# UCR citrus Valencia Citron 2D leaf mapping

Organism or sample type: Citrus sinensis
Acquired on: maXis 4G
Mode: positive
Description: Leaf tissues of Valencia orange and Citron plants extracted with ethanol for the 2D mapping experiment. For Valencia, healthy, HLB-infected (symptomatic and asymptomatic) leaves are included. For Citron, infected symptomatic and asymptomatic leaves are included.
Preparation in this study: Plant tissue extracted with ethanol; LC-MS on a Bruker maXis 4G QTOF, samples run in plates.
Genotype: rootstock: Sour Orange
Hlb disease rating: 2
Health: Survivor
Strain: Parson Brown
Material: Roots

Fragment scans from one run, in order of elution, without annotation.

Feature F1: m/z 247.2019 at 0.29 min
104.1057 (int. 1000),
105.1095 (int. 142),
128.0318 (int. 67),
130.0872 (int. 38),
131.0941 (int. 44),
144.1068 (int. 44),
147.0771 (int. 53),
157.0085 (int. 37),
179.0480 (int. 40),
192.0124 (int. 38),
203.0158 (int. 55),
220.0119 (int. 34),
224.0584 (int. 38),
247.2020 (int. 200)

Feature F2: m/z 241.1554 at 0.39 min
82.0144 (int. 21),
128.1081 (int. 21),
143.9995 (int. 23),
162.0933 (int. 21),
164.0490 (int. 17),
168.1043 (int. 32),
175.0390 (int. 37),
179.0679 (int. 19),
185.0561 (int. 16),
187.0425 (int. 36),
190.0237 (int. 19),
196.1008 (int. 24),
197.0946 (int. 28),
241.1567 (int. 1000)

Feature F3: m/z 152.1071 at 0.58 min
106.0658 (int. 349),
120.0043 (int. 118),
121.0629 (int. 914),
123.0841 (int. 113),
127.9988 (int. 108),
128.0157 (int. 263),
133.0768 (int. 737),
148.0250 (int. 210),
152.1088 (int. 1000)

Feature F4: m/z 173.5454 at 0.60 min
89.9364 (int. 36),
121.0232 (int. 49),
128.0213 (int. 69),
130.9861 (int. 39),
137.0283 (int. 36),
138.9545 (int. 36),
147.0433 (int. 38),
148.0416 (int. 72),
150.0106 (int. 76),
151.0127 (int. 38),
162.0373 (int. 93),
162.9973 (int. 47),
165.9758 (int. 60),
171.0426 (int. 1000)

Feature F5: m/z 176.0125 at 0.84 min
84.9585 (int. 291),
88.9780 (int. 209),
138.9473 (int. 256),
139.0041 (int. 279),
145.0352 (int. 233),
150.0164 (int. 244),
156.9653 (int. 395),
158.0010 (int. 524),
158.0813 (int. 140),
159.1158 (int. 349),
167.0260 (int. 256),
172.9442 (int. 291),
173.0611 (int. 279),
176.0111 (int. 1000)

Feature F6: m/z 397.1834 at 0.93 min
121.0637 (int. 151),
127.0422 (int. 71),
152.1070 (int. 110),
182.0479 (int. 87),
218.0310 (int. 79),
230.0551 (int. 74),
248.9447 (int. 71),
257.0496 (int. 77),
262.0875 (int. 99),
304.0221 (int. 102),
316.9094 (int. 84),
356.0277 (int. 74),
362.0093 (int. 89),
397.1846 (int. 1000)

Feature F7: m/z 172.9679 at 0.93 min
84.9599 (int. 1000),
110.0147 (int. 129),
125.9864 (int. 296),
129.0999 (int. 102),
132.0088 (int. 102),
143.9911 (int. 145),
147.0451 (int. 215),
148.0191 (int. 161),
150.0155 (int. 296),
153.9459 (int. 108),
154.9423 (int. 145),
162.0073 (int. 253)

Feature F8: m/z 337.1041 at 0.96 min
157.0986 (int. 44),
174.0220 (int. 51),
177.0041 (int. 39),
217.9953 (int. 44),
230.9318 (int. 41),
240.9256 (int. 34),
247.0160 (int. 36),
280.9033 (int. 54),
305.0846 (int. 56),
310.9823 (int. 41),
318.0970 (int. 49),
326.0987 (int. 37),
333.0858 (int. 44),
337.1076 (int. 1000)

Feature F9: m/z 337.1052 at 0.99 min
135.1140 (int. 75),
143.0233 (int. 66),
160.0776 (int. 72),
177.0135 (int. 72),
177.1180 (int. 63),
227.0941 (int. 80),
231.0347 (int. 69),
255.0669 (int. 80),
297.0423 (int. 80),
307.1414 (int. 92),
314.9274 (int. 83),
319.0462 (int. 72),
320.1527 (int. 72),
337.1019 (int. 1000)

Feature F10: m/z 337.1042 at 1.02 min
85.0278 (int. 66),
95.0855 (int. 62),
201.0779 (int. 66),
230.9787 (int. 53),
279.0232 (int. 55),
295.1936 (int. 53),
314.9348 (int. 66),
316.0708 (int. 60),
317.0664 (int. 74),
324.0453 (int. 60),
325.0441 (int. 53),
334.0805 (int. 68),
334.9789 (int. 51),
337.1049 (int. 1000)

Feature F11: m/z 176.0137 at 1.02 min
97.0050 (int. 478),
106.9907 (int. 608),
120.9845 (int. 543),
124.9862 (int. 413),
125.0022 (int. 543),
133.1060 (int. 456),
140.9604 (int. 565),
140.9874 (int. 435),
150.0093 (int. 478),
152.9926 (int. 391),
156.9576 (int. 1000),
159.1142 (int. 369),
176.0145 (int. 674)

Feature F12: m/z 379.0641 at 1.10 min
119.0523 (int. 32),
121.0269 (int. 29),
147.0449 (int. 294),
148.0428 (int. 31),
151.0371 (int. 53),
169.0262 (int. 91),
175.0280 (int. 38),
175.0792 (int. 23),
233.0283 (int. 352),
233.0818 (int. 26),
233.2237 (int. 24),
244.0310 (int. 30),
377.0389 (int. 27),
379.0662 (int. 1000)

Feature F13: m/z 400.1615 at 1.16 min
105.0300 (int. 56),
121.0639 (int. 627),
122.0686 (int. 50),
127.0409 (int. 34),
145.0502 (int. 36),
147.0446 (int. 63),
152.1081 (int. 302),
187.0625 (int. 39),
197.0165 (int. 50),
299.0097 (int. 48),
345.9715 (int. 30),
356.1705 (int. 106),
357.1843 (int. 34),
400.1613 (int. 1000)

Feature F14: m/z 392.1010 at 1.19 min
121.0272 (int. 76),
141.0005 (int. 389),
142.9963 (int. 76),
145.0520 (int. 63),
188.1302 (int. 78),
195.0763 (int. 70),
197.0132 (int. 79),
213.0230 (int. 311),
215.0201 (int. 75),
230.0475 (int. 1000),
231.0506 (int. 124),
308.1477 (int. 197),
308.1733 (int. 251),
392.0986 (int. 194)

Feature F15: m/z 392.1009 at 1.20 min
87.0405 (int. 195),
128.1079 (int. 195),
140.9988 (int. 331),
147.0412 (int. 199),
177.1272 (int. 231),
213.0236 (int. 629),
214.0277 (int. 199),
230.0480 (int. 566),
234.0815 (int. 566),
282.0161 (int. 179),
308.1501 (int. 669),
308.1705 (int. 1000),
349.0645 (int. 187),
392.0990 (int. 283)

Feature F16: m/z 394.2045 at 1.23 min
128.1081 (int. 48),
129.0658 (int. 47),
146.1191 (int. 70),
147.0446 (int. 174),
175.0607 (int. 41),
230.0445 (int. 40),
234.0759 (int. 718),
248.1483 (int. 35),
257.0328 (int. 33),
290.1604 (int. 214),
308.1695 (int. 775),
309.1413 (int. 80),
309.1720 (int. 69),
394.2050 (int. 1000)

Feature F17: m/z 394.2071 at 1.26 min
101.0624 (int. 45),
128.1062 (int. 91),
146.1175 (int. 105),
147.0442 (int. 71),
189.0797 (int. 157),
232.0973 (int. 632),
233.1037 (int. 70),
234.0766 (int. 114),
235.0788 (int. 48),
290.1589 (int. 180),
308.1358 (int. 55),
308.1717 (int. 794),
309.1790 (int. 195),
394.2060 (int. 1000)

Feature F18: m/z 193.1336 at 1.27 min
93.0695 (int. 42),
95.0475 (int. 43),
105.0335 (int. 236),
106.0396 (int. 92),
134.0668 (int. 61),
135.0451 (int. 71),
161.0395 (int. 40),
175.1165 (int. 74),
176.0681 (int. 46),
176.1081 (int. 603),
177.1076 (int. 73),
184.0529 (int. 43),
190.0714 (int. 43),
193.1350 (int. 1000)

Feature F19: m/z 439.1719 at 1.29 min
87.0083 (int. 26),
146.0598 (int. 29),
147.0424 (int. 58),
148.0762 (int. 169),
149.0794 (int. 44),
160.0759 (int. 553),
161.0785 (int. 55),
187.0586 (int. 30),
191.1189 (int. 81),
202.0849 (int. 66),
205.0996 (int. 37),
322.1237 (int. 28),
395.1814 (int. 37),
439.1716 (int. 1000)

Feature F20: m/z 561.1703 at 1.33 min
132.0815 (int. 57),
144.0804 (int. 57),
146.0614 (int. 169),
147.0434 (int. 266),
188.0717 (int. 845),
189.0727 (int. 85),
191.0091 (int. 44),
205.0964 (int. 1000),
206.1012 (int. 170),
243.0971 (int. 42),
260.0986 (int. 55),
372.0849 (int. 47),
558.1521 (int. 43),
559.1257 (int. 71)

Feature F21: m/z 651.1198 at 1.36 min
105.0337 (int. 29),
147.0414 (int. 45),
177.0495 (int. 37),
179.0602 (int. 22),
235.1723 (int. 33),
297.9193 (int. 20),
337.0535 (int. 1000),
337.0977 (int. 125),
338.0571 (int. 167),
339.0503 (int. 43),
491.0861 (int. 26),
491.5790 (int. 25),
495.0925 (int. 23),
496.1558 (int. 25)

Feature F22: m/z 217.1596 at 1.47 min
81.0276 (int. 127),
95.0487 (int. 79),
97.1069 (int. 82),
97.9907 (int. 82),
106.9608 (int. 91),
133.1019 (int. 82),
136.1196 (int. 88),
157.0997 (int. 176),
161.0945 (int. 88),
175.1469 (int. 91),
177.0015 (int. 85),
184.0535 (int. 133),
201.1234 (int. 116),
217.1579 (int. 1000)

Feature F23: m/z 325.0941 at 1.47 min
127.0428 (int. 55),
145.0480 (int. 171),
147.0540 (int. 49),
152.0706 (int. 41),
161.1374 (int. 40),
163.0015 (int. 41),
163.0387 (int. 1000),
164.0405 (int. 80),
177.0551 (int. 50),
185.0717 (int. 39),
191.0714 (int. 44),
297.1080 (int. 84),
323.1198 (int. 107),
325.0902 (int. 78)

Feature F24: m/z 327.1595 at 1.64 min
85.0254 (int. 140),
102.0527 (int. 89),
118.0342 (int. 84),
165.0679 (int. 145),
191.0818 (int. 105),
200.9814 (int. 86),
225.0865 (int. 100),
228.0789 (int. 126),
239.0708 (int. 164),
271.0984 (int. 266),
286.1143 (int. 145),
297.1134 (int. 159),
307.1211 (int. 93),
327.1611 (int. 1000)

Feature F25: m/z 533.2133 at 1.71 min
121.0634 (int. 56),
135.0440 (int. 37),
152.1069 (int. 78),
190.0270 (int. 36),
192.0659 (int. 56),
207.0299 (int. 20),
208.0376 (int. 49),
220.0591 (int. 24),
223.0610 (int. 1000),
224.0643 (int. 117),
314.1606 (int. 43),
318.0968 (int. 27),
533.2134 (int. 387)

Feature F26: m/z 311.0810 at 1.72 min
85.0274 (int. 172),
105.0342 (int. 289),
129.0567 (int. 308),
147.0600 (int. 139),
149.0608 (int. 187),
193.0522 (int. 216),
218.1184 (int. 172),
223.0522 (int. 157),
249.1189 (int. 146),
270.0690 (int. 201),
270.2682 (int. 143),
279.0624 (int. 1000),
297.0908 (int. 143),
309.1089 (int. 267)

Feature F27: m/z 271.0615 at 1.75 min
88.0390 (int. 108),
91.0533 (int. 1000),
129.0576 (int. 57),
134.0261 (int. 52),
134.0453 (int. 172),
203.0390 (int. 59),
212.0378 (int. 265),
222.0503 (int. 56),
246.0474 (int. 191),
252.0862 (int. 131),
253.0906 (int. 92),
259.0952 (int. 50),
264.0521 (int. 538),
271.0633 (int. 291)

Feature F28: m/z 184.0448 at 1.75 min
91.0548 (int. 581),
113.9694 (int. 468),
115.9793 (int. 500),
117.9770 (int. 419),
125.9838 (int. 484),
128.0633 (int. 403),
136.9552 (int. 387),
141.9595 (int. 613),
143.9999 (int. 645),
146.0152 (int. 419),
154.9832 (int. 564),
159.9692 (int. 823),
161.1903 (int. 436),
177.9770 (int. 1000)

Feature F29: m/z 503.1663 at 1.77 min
85.0267 (int. 61),
129.0576 (int. 54),
134.0469 (int. 126),
175.0388 (int. 59),
193.0509 (int. 1000),
194.0531 (int. 55),
207.1042 (int. 50),
229.0857 (int. 62),
234.0721 (int. 95),
246.0402 (int. 52),
252.0858 (int. 577),
253.0949 (int. 75),
259.0990 (int. 134),
501.1812 (int. 88)

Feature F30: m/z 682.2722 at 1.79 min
121.0631 (int. 82),
147.0425 (int. 90),
152.1058 (int. 121),
187.0731 (int. 88),
196.9524 (int. 55),
207.0656 (int. 1000),
208.0682 (int. 192),
351.0682 (int. 75),
353.1095 (int. 102),
369.1187 (int. 118),
370.0863 (int. 63),
511.0907 (int. 63),
635.2610 (int. 76),
682.2697 (int. 507)

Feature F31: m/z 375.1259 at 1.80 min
81.0688 (int. 40),
141.0600 (int. 50),
161.1339 (int. 41),
172.0825 (int. 77),
176.0682 (int. 48),
202.0878 (int. 126),
207.0352 (int. 43),
229.0818 (int. 45),
230.1256 (int. 70),
237.0303 (int. 43),
265.0857 (int. 52),
272.1251 (int. 49),
328.1682 (int. 44),
375.1255 (int. 1000)

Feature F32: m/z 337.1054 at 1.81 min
120.0811 (int. 179),
133.1046 (int. 95),
147.0454 (int. 102),
160.0998 (int. 115),
176.0698 (int. 199),
177.0996 (int. 75),
255.0896 (int. 75),
281.0753 (int. 88),
294.8322 (int. 82),
309.0485 (int. 77),
315.1205 (int. 75),
317.0492 (int. 75),
335.1413 (int. 119),
337.1069 (int. 1000)

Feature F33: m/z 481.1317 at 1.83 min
161.0613 (int. 25),
161.1326 (int. 22),
191.1057 (int. 20),
232.0733 (int. 87),
233.0759 (int. 54),
251.0775 (int. 33),
252.0737 (int. 30),
271.0424 (int. 20),
317.1482 (int. 20),
395.1270 (int. 27),
437.1427 (int. 187),
438.1425 (int. 30),
479.1589 (int. 25),
481.1307 (int. 1000)

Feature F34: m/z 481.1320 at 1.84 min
185.0977 (int. 46),
207.0675 (int. 41),
232.0760 (int. 60),
233.0814 (int. 47),
251.0710 (int. 90),
269.0909 (int. 45),
271.0414 (int. 42),
289.0537 (int. 44),
314.0821 (int. 56),
395.1291 (int. 64),
415.1618 (int. 58),
437.1432 (int. 179),
479.2139 (int. 85),
481.1312 (int. 1000)

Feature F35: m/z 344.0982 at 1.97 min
83.0477 (int. 86),
91.0528 (int. 579),
92.0589 (int. 128),
115.0417 (int. 172),
134.0608 (int. 1000),
137.0570 (int. 246),
143.0342 (int. 301),
161.0488 (int. 103),
173.0683 (int. 121),
207.0511 (int. 96),
279.0880 (int. 165),
302.0829 (int. 99),
303.6826 (int. 89),
325.0989 (int. 133)

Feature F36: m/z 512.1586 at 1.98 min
159.0439 (int. 24),
175.0387 (int. 129),
187.0399 (int. 40),
201.0587 (int. 23),
229.0869 (int. 1000),
230.0900 (int. 149),
391.1387 (int. 284),
392.1447 (int. 56),
512.1569 (int. 67)

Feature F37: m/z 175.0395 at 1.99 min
81.0744 (int. 337),
91.0557 (int. 1000),
119.0479 (int. 214),
119.0861 (int. 224),
130.0016 (int. 204),
130.9805 (int. 286),
132.0281 (int. 255),
132.9562 (int. 306),
133.1021 (int. 245),
140.0018 (int. 377),
149.0668 (int. 337),
151.0172 (int. 255),
165.0762 (int. 235),
175.0406 (int. 806)

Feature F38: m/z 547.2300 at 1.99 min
125.0947 (int. 140),
152.1047 (int. 344),
193.0484 (int. 187),
206.0811 (int. 309),
207.0657 (int. 192),
245.0763 (int. 152),
252.0608 (int. 166),
252.0873 (int. 312),
263.0916 (int. 376),
332.1093 (int. 163),
498.4105 (int. 140),
527.1329 (int. 155),
544.2471 (int. 178),
547.2322 (int. 1000)

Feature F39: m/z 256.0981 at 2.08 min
146.9965 (int. 846),
161.0687 (int. 731),
179.0392 (int. 596),
189.0544 (int. 904),
193.0467 (int. 654),
205.0480 (int. 673),
213.0538 (int. 692),
223.0732 (int. 596),
227.0741 (int. 808),
231.1065 (int. 750),
234.9460 (int. 1000),
245.0603 (int. 654),
252.9475 (int. 654),
256.0988 (int. 711)

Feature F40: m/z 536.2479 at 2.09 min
121.0284 (int. 229),
121.0642 (int. 204),
152.1057 (int. 177),
161.1310 (int. 28),
205.0854 (int. 81),
207.0667 (int. 108),
223.0967 (int. 539),
224.1004 (int. 121),
285.1168 (int. 25),
325.1377 (int. 27),
367.1409 (int. 70),
385.1523 (int. 27),
518.2382 (int. 26),
536.2492 (int. 1000)

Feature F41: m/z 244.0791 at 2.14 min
99.0485 (int. 222),
131.0460 (int. 606),
159.0526 (int. 511),
164.1512 (int. 217),
178.0239 (int. 211),
189.0555 (int. 1000),
190.0631 (int. 250),
191.0257 (int. 189),
199.0377 (int. 178),
201.0950 (int. 189),
203.0778 (int. 189),
210.0637 (int. 294),
215.0677 (int. 200),
229.0883 (int. 567)

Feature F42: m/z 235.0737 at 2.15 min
85.0276 (int. 219),
91.0663 (int. 121),
116.9905 (int. 101),
129.0581 (int. 160),
163.0472 (int. 121),
171.0513 (int. 242),
175.0388 (int. 137),
177.0037 (int. 90),
201.0104 (int. 98),
203.0703 (int. 397),
216.9383 (int. 95),
227.0724 (int. 90),
233.0566 (int. 88),
235.0755 (int. 1000)

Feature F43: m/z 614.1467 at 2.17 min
153.0181 (int. 162),
205.0552 (int. 144),
207.0693 (int. 212),
211.0212 (int. 387),
229.0857 (int. 225),
249.0359 (int. 147),
265.0319 (int. 280),
303.0875 (int. 1000),
304.0869 (int. 223),
340.0676 (int. 249),
410.1058 (int. 335),
411.1065 (int. 175),
612.1896 (int. 236),
614.1483 (int. 618)

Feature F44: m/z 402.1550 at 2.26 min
105.0341 (int. 482),
106.0338 (int. 30),
112.8843 (int. 25),
118.0673 (int. 51),
203.1841 (int. 24),
207.0681 (int. 38),
222.0936 (int. 36),
225.1480 (int. 59),
240.1023 (int. 1000),
241.1087 (int. 133),
256.0567 (int. 27),
292.0775 (int. 24),
391.7083 (int. 44),
402.1502 (int. 28)

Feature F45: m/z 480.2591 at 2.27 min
149.0936 (int. 295),
152.1055 (int. 154),
159.1214 (int. 120),
179.0697 (int. 96),
207.0658 (int. 106),
251.0674 (int. 272),
270.0909 (int. 88),
283.0605 (int. 96),
285.1391 (int. 88),
293.1360 (int. 130),
301.1456 (int. 104),
309.1404 (int. 98),
460.1570 (int. 102),
480.2614 (int. 1000)

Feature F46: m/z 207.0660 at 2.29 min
93.0680 (int. 53),
111.0812 (int. 51),
117.0332 (int. 51),
118.0448 (int. 47),
119.0479 (int. 135),
132.0197 (int. 55),
135.0497 (int. 78),
147.0455 (int. 151),
148.0542 (int. 44),
149.0215 (int. 69),
157.0336 (int. 45),
175.0378 (int. 285),
189.0568 (int. 70),
207.0671 (int. 1000)

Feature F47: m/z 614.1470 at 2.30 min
145.0291 (int. 297),
147.0415 (int. 188),
175.0384 (int. 326),
177.0538 (int. 1000),
199.0352 (int. 280),
205.0492 (int. 293),
207.0664 (int. 641),
208.0688 (int. 365),
229.0455 (int. 373),
233.0277 (int. 618),
410.0770 (int. 188),
410.1094 (int. 369),
439.0821 (int. 334),
614.1539 (int. 356)

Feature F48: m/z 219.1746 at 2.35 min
107.0871 (int. 151),
119.0866 (int. 159),
122.0544 (int. 173),
136.9251 (int. 136),
145.0989 (int. 365),
149.1300 (int. 199),
157.1051 (int. 166),
159.1141 (int. 218),
175.0410 (int. 203),
201.1652 (int. 1000),
203.0724 (int. 247),
203.1802 (int. 148),
205.0478 (int. 232),
219.1726 (int. 922)

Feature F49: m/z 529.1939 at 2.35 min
145.0279 (int. 42),
160.0729 (int. 53),
175.0389 (int. 68),
177.0541 (int. 230),
178.0621 (int. 41),
191.1143 (int. 36),
203.0713 (int. 1000),
204.0755 (int. 113),
205.0750 (int. 39),
207.0663 (int. 173),
221.0806 (int. 898),
222.0813 (int. 89),
527.1379 (int. 39),
527.2351 (int. 39)

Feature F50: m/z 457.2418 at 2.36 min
131.0744 (int. 54),
159.1164 (int. 63),
203.0502 (int. 49),
207.0661 (int. 53),
211.1034 (int. 53),
220.1050 (int. 62),
275.0954 (int. 83),
278.1054 (int. 57),
293.0993 (int. 118),
294.1089 (int. 66),
435.1442 (int. 50),
455.0951 (int. 49),
455.2182 (int. 74),
457.2401 (int. 1000)

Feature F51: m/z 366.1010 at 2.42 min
147.0431 (int. 47),
163.0426 (int. 38),
175.0384 (int. 123),
176.0472 (int. 47),
187.0407 (int. 100),
203.0717 (int. 1000),
204.0746 (int. 117),
207.0605 (int. 52),
227.0156 (int. 44),
245.0816 (int. 176),
247.0853 (int. 44),
257.1293 (int. 33),
353.7251 (int. 35),
366.1048 (int. 604)

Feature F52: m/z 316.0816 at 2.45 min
105.0333 (int. 46),
149.0587 (int. 227),
189.0362 (int. 69),
191.0631 (int. 43),
202.0534 (int. 50),
229.0892 (int. 43),
276.1033 (int. 45),
286.0402 (int. 104),
300.0520 (int. 190),
301.0579 (int. 341),
301.1014 (int. 43),
302.0570 (int. 47),
314.1464 (int. 55),
316.0811 (int. 1000)

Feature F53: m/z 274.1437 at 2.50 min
164.9863 (int. 136),
172.0676 (int. 194),
172.0796 (int. 240),
174.0863 (int. 136),
189.0178 (int. 128),
202.0854 (int. 604),
209.0371 (int. 136),
218.0925 (int. 215),
234.9473 (int. 298),
252.9627 (int. 149),
256.1311 (int. 475),
265.0777 (int. 145),
271.0728 (int. 157),
274.1458 (int. 1000)

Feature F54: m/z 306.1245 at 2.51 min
130.0659 (int. 204),
145.0547 (int. 24),
177.0064 (int. 30),
177.0662 (int. 43),
198.0773 (int. 28),
203.0283 (int. 51),
205.0852 (int. 39),
222.0877 (int. 64),
224.0918 (int. 24),
237.0277 (int. 25),
249.1035 (int. 473),
259.0948 (int. 25),
264.0771 (int. 53),
306.1243 (int. 1000)

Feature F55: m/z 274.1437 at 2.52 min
122.0590 (int. 172),
171.0440 (int. 83),
172.0763 (int. 164),
177.0067 (int. 118),
193.0720 (int. 83),
202.0881 (int. 368),
224.1095 (int. 93),
229.0850 (int. 113),
234.9514 (int. 230),
237.0250 (int. 186),
256.1292 (int. 245),
258.0473 (int. 98),
272.0831 (int. 88),
274.1460 (int. 1000)

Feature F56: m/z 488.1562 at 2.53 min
105.0330 (int. 220),
127.0372 (int. 64),
145.0494 (int. 68),
145.1022 (int. 57),
201.1633 (int. 61),
223.0996 (int. 66),
231.0482 (int. 83),
240.1020 (int. 1000),
241.1069 (int. 151),
259.0987 (int. 75),
337.1064 (int. 57),
425.2035 (int. 50),
469.1906 (int. 92),
485.1081 (int. 68)

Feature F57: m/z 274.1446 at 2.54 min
79.0507 (int. 151),
105.0313 (int. 151),
122.0578 (int. 539),
144.0836 (int. 216),
172.0783 (int. 204),
202.0878 (int. 861),
202.2421 (int. 167),
216.9383 (int. 192),
229.0908 (int. 314),
230.0813 (int. 180),
256.1351 (int. 583),
257.1359 (int. 347),
263.0222 (int. 176),
274.1466 (int. 1000)

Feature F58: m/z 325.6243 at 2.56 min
97.0275 (int. 490),
97.9918 (int. 851),
116.0003 (int. 418),
171.9908 (int. 353),
192.0804 (int. 444),
236.0906 (int. 479),
246.0798 (int. 398),
264.0894 (int. 406),
266.1061 (int. 444),
271.0950 (int. 356),
273.0902 (int. 832),
282.0989 (int. 1000),
285.1071 (int. 368),
294.1002 (int. 494)

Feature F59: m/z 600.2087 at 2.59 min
175.0378 (int. 41),
189.0786 (int. 172),
207.0663 (int. 158),
232.0560 (int. 45),
232.0978 (int. 1000),
233.1010 (int. 188),
234.1084 (int. 34),
244.0607 (int. 90),
264.1263 (int. 111),
273.0597 (int. 41),
394.1482 (int. 198),
395.1546 (int. 58),
580.1375 (int. 31),
600.2083 (int. 715)

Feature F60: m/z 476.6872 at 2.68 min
130.0663 (int. 218),
227.1640 (int. 30),
360.6611 (int. 24),
380.1645 (int. 28),
388.1610 (int. 29),
395.6521 (int. 24),
402.1624 (int. 43),
430.6894 (int. 44),
436.1740 (int. 58),
444.6882 (int. 494),
445.1899 (int. 232),
445.6955 (int. 65),
469.7013 (int. 34),
476.6875 (int. 1000)

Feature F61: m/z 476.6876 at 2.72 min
209.1496 (int. 78),
227.1659 (int. 100),
229.0878 (int. 114),
243.0597 (int. 86),
251.0694 (int. 83),
269.0811 (int. 88),
381.1542 (int. 97),
422.1755 (int. 86),
435.6831 (int. 90),
444.6920 (int. 536),
445.1940 (int. 273),
469.1763 (int. 111),
474.1606 (int. 151),
476.6888 (int. 1000)

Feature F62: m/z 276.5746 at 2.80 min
119.0492 (int. 245),
143.0016 (int. 266),
158.9952 (int. 177),
175.0387 (int. 624),
179.0230 (int. 215),
191.0325 (int. 242),
201.0452 (int. 212),
203.0233 (int. 780),
207.0671 (int. 1000),
221.0317 (int. 280),
222.0462 (int. 583),
231.0522 (int. 341),
256.0601 (int. 731),
265.0814 (int. 704)

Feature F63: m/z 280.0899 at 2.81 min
85.0289 (int. 150),
97.0266 (int. 99),
177.0048 (int. 88),
178.0585 (int. 69),
190.0544 (int. 57),
193.0854 (int. 69),
219.0143 (int. 82),
236.0292 (int. 68),
237.0341 (int. 167),
253.0556 (int. 63),
269.0045 (int. 76),
269.0798 (int. 98),
272.0545 (int. 148),
280.0890 (int. 1000)

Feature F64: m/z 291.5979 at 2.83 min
85.0288 (int. 102),
158.9922 (int. 38),
179.0460 (int. 36),
203.1740 (int. 29),
219.0176 (int. 37),
237.0287 (int. 82),
251.0669 (int. 35),
262.0731 (int. 54),
269.0792 (int. 32),
271.0855 (int. 89),
272.0579 (int. 112),
280.0884 (int. 1000),
281.0908 (int. 38),
287.0829 (int. 45)

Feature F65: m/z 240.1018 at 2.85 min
105.0333 (int. 1000),
106.0364 (int. 103),
116.9913 (int. 122),
146.9932 (int. 84),
147.1160 (int. 95),
149.1433 (int. 171),
161.1335 (int. 95),
182.0728 (int. 87),
201.0962 (int. 125),
213.0649 (int. 95),
218.0636 (int. 95),
223.0949 (int. 103),
223.1492 (int. 125),
240.0988 (int. 346)

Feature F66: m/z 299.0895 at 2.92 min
105.0330 (int. 733),
122.0681 (int. 667),
135.1177 (int. 711),
157.9767 (int. 556),
174.9975 (int. 689),
185.0607 (int. 556),
196.0518 (int. 622),
199.1293 (int. 822),
203.0686 (int. 800),
217.1566 (int. 1000),
232.0301 (int. 645),
239.9173 (int. 556),
269.0904 (int. 600),
297.0829 (int. 800)

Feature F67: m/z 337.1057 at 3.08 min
147.1197 (int. 77),
152.9928 (int. 100),
157.1011 (int. 98),
177.0138 (int. 90),
177.0650 (int. 73),
182.0705 (int. 96),
213.0307 (int. 88),
246.0694 (int. 67),
287.1472 (int. 71),
293.0626 (int. 67),
295.1908 (int. 67),
299.1208 (int. 75),
335.1297 (int. 119),
337.1076 (int. 1000)

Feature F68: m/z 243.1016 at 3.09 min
87.9771 (int. 131),
120.0790 (int. 148),
128.0607 (int. 107),
159.0465 (int. 247),
161.9614 (int. 127),
175.0349 (int. 148),
189.0513 (int. 935),
199.0435 (int. 168),
201.0576 (int. 230),
203.0704 (int. 103),
208.0577 (int. 110),
213.0869 (int. 110),
219.0412 (int. 110),
243.1032 (int. 1000)

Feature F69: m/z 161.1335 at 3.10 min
107.0841 (int. 57),
119.0028 (int. 27),
134.1005 (int. 62),
161.1327 (int. 1000)

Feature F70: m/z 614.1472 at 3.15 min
131.0471 (int. 101),
177.0338 (int. 248),
189.0550 (int. 184),
207.0661 (int. 176),
231.0462 (int. 102),
247.0437 (int. 120),
249.0357 (int. 596),
258.0361 (int. 183),
273.0580 (int. 904),
289.0551 (int. 253),
306.0768 (int. 207),
451.1003 (int. 126),
580.1453 (int. 331),
614.1479 (int. 1000)

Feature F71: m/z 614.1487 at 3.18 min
169.0652 (int. 95),
177.0323 (int. 316),
189.0521 (int. 199),
207.0649 (int. 409),
231.0389 (int. 95),
234.1154 (int. 214),
249.0342 (int. 199),
258.0401 (int. 113),
273.0586 (int. 1000),
274.0650 (int. 121),
289.0525 (int. 141),
580.1487 (int. 275),
596.1403 (int. 103),
614.1506 (int. 640)

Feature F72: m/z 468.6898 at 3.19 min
130.0657 (int. 109),
131.0688 (int. 22),
289.0626 (int. 33),
304.0840 (int. 62),
392.1551 (int. 17),
404.1535 (int. 19),
419.1809 (int. 16),
446.1701 (int. 20),
455.1918 (int. 20),
460.1824 (int. 57),
460.6842 (int. 32),
466.1353 (int. 80),
467.1447 (int. 30),
468.6909 (int. 1000)

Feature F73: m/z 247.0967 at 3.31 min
139.9201 (int. 132),
170.0583 (int. 76),
173.0708 (int. 93),
175.0399 (int. 410),
191.0625 (int. 79),
201.0510 (int. 87),
216.0680 (int. 79),
224.0347 (int. 126),
229.0550 (int. 84),
229.0952 (int. 81),
230.0940 (int. 87),
235.0532 (int. 84),
242.0431 (int. 76),
247.0947 (int. 1000)

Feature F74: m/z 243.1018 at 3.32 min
105.0335 (int. 195),
131.0508 (int. 236),
153.0694 (int. 130),
159.0421 (int. 114),
162.0178 (int. 114),
170.0751 (int. 114),
189.0560 (int. 951),
197.0977 (int. 122),
201.0445 (int. 175),
213.0594 (int. 195),
217.0830 (int. 126),
221.0305 (int. 171),
224.0982 (int. 122),
243.1039 (int. 1000)

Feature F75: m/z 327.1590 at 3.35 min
119.0474 (int. 101),
134.0620 (int. 144),
165.0682 (int. 163),
181.0723 (int. 113),
239.0755 (int. 237),
255.0753 (int. 113),
259.0915 (int. 158),
265.0874 (int. 161),
271.0990 (int. 366),
285.1125 (int. 279),
287.0995 (int. 141),
293.0652 (int. 124),
297.1068 (int. 124),
327.1611 (int. 1000)

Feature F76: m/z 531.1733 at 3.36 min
109.0264 (int. 34),
121.1015 (int. 27),
147.0443 (int. 89),
157.0599 (int. 38),
175.0421 (int. 303),
193.0513 (int. 27),
200.1087 (int. 30),
207.0657 (int. 1000),
208.0666 (int. 128),
277.0085 (int. 30),
351.1049 (int. 81),
369.1223 (int. 133),
370.1197 (int. 31),
529.1953 (int. 32)

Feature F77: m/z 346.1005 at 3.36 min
143.0001 (int. 113),
175.0380 (int. 375),
179.0676 (int. 161),
207.0677 (int. 1000),
208.0680 (int. 122),
219.0241 (int. 166),
229.0863 (int. 97),
231.0158 (int. 94),
231.0493 (int. 140),
237.0318 (int. 159),
267.1360 (int. 94),
337.1375 (int. 113),
341.0950 (int. 287),
346.1017 (int. 660)

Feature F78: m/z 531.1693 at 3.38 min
97.1295 (int. 100),
147.0436 (int. 158),
149.0984 (int. 102),
175.0418 (int. 460),
207.0657 (int. 1000),
208.0656 (int. 147),
263.1317 (int. 98),
281.1457 (int. 129),
287.0934 (int. 164),
369.1320 (int. 160),
486.6895 (int. 107),
528.1302 (int. 127),
528.2132 (int. 100),
528.2652 (int. 151)

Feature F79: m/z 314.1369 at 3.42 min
149.0602 (int. 132),
169.2071 (int. 52),
175.9996 (int. 40),
210.0634 (int. 42),
259.0831 (int. 57),
267.0214 (int. 43),
268.0553 (int. 50),
280.7549 (int. 42),
281.1269 (int. 49),
295.1432 (int. 44),
300.0391 (int. 49),
312.1071 (int. 57),
312.1603 (int. 141),
314.1393 (int. 1000)

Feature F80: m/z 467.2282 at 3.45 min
105.0171 (int. 164),
121.0999 (int. 92),
127.0399 (int. 147),
145.0480 (int. 239),
145.1028 (int. 156),
147.1141 (int. 110),
159.1189 (int. 126),
201.1653 (int. 478),
203.1807 (int. 1000),
219.1725 (int. 119),
249.0630 (int. 155),
409.1844 (int. 162),
465.1460 (int. 93),
467.2249 (int. 276)

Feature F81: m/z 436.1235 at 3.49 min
105.0343 (int. 117),
163.0385 (int. 31),
169.0661 (int. 31),
175.0074 (int. 39),
175.0407 (int. 59),
229.0922 (int. 37),
231.0528 (int. 51),
259.0518 (int. 62),
274.0704 (int. 1000),
275.0766 (int. 204),
276.0755 (int. 38),
279.0548 (int. 33),
297.0615 (int. 35),
436.1264 (int. 538)

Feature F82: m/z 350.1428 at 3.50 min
110.9737 (int. 165),
185.0081 (int. 139),
189.0564 (int. 901),
201.0552 (int. 383),
207.0702 (int. 224),
239.0697 (int. 112),
243.0993 (int. 1000),
244.1098 (int. 155),
255.1049 (int. 116),
272.0619 (int. 208),
287.0671 (int. 125),
305.0844 (int. 822),
306.0904 (int. 168),
341.0570 (int. 119)

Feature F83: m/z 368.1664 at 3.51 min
112.9004 (int. 134),
119.0514 (int. 113),
122.0825 (int. 120),
175.0356 (int. 130),
193.0446 (int. 106),
207.0627 (int. 349),
247.1365 (int. 103),
248.0998 (int. 116),
252.0677 (int. 151),
263.1054 (int. 113),
273.0519 (int. 106),
287.1421 (int. 113),
366.1456 (int. 134),
368.1695 (int. 1000)

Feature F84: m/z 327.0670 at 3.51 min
134.0578 (int. 142),
135.0635 (int. 101),
151.1771 (int. 56),
239.0714 (int. 108),
243.0627 (int. 69),
259.1029 (int. 76),
265.0836 (int. 1000),
266.0891 (int. 191),
271.0934 (int. 87),
285.1101 (int. 102),
293.1021 (int. 58),
325.0670 (int. 91),
325.1749 (int. 104),
327.0666 (int. 622)

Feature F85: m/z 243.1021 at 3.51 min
131.0463 (int. 297),
132.0593 (int. 129),
145.0665 (int. 141),
155.0575 (int. 129),
159.0446 (int. 125),
185.0607 (int. 112),
187.0153 (int. 137),
189.0535 (int. 847),
201.0567 (int. 365),
205.0613 (int. 120),
215.0642 (int. 213),
221.0002 (int. 129),
234.0728 (int. 129),
243.1030 (int. 1000)

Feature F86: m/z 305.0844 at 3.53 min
113.0053 (int. 108),
176.0443 (int. 97),
187.0418 (int. 117),
187.0822 (int. 114),
189.0567 (int. 353),
235.0391 (int. 148),
242.9617 (int. 100),
243.1031 (int. 1000),
254.1065 (int. 91),
259.0951 (int. 359),
263.1059 (int. 91),
281.0628 (int. 128),
283.0782 (int. 111),
305.0867 (int. 208)

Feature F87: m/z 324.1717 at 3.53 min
116.0484 (int. 57),
131.0074 (int. 52),
134.0610 (int. 1000),
135.0663 (int. 81),
160.0751 (int. 233),
189.0530 (int. 57),
235.0403 (int. 52),
263.0894 (int. 54),
265.0824 (int. 109),
275.0925 (int. 95),
281.0772 (int. 96),
299.0878 (int. 84),
305.0809 (int. 86),
324.1684 (int. 830)

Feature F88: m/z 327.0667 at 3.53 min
134.0591 (int. 745),
135.0642 (int. 725),
151.0699 (int. 255),
160.0768 (int. 204),
161.0816 (int. 204),
239.0744 (int. 469),
245.0819 (int. 459),
265.0833 (int. 883),
266.0978 (int. 214),
271.0939 (int. 403),
285.1160 (int. 301),
297.1125 (int. 265),
325.1745 (int. 587),
327.0647 (int. 1000)

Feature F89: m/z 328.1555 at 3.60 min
121.0644 (int. 239),
145.0301 (int. 232),
162.0322 (int. 46),
177.0543 (int. 384),
182.0728 (int. 48),
191.0349 (int. 58),
213.0589 (int. 48),
219.0692 (int. 57),
239.0690 (int. 64),
241.0497 (int. 87),
271.0923 (int. 99),
285.1154 (int. 65),
297.1216 (int. 52),
328.1584 (int. 1000)

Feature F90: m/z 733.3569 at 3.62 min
169.1348 (int. 266),
197.1284 (int. 173),
354.6572 (int. 171),
355.1592 (int. 164),
376.6721 (int. 467),
377.1709 (int. 273),
664.3464 (int. 327),
692.3425 (int. 846),
693.3456 (int. 299),
696.3694 (int. 118),
708.3724 (int. 239),
714.3793 (int. 1000),
715.3875 (int. 246),
733.3608 (int. 594)

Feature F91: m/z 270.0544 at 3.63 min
105.0336 (int. 1000),
106.0380 (int. 128),
124.9538 (int. 38),
179.0010 (int. 74),
193.0109 (int. 50),
197.0099 (int. 100),
215.0259 (int. 202),
230.9673 (int. 41),
239.0049 (int. 44),
239.0260 (int. 74),
248.9952 (int. 54),
252.1304 (int. 56),
252.9994 (int. 38),
257.0374 (int. 100)
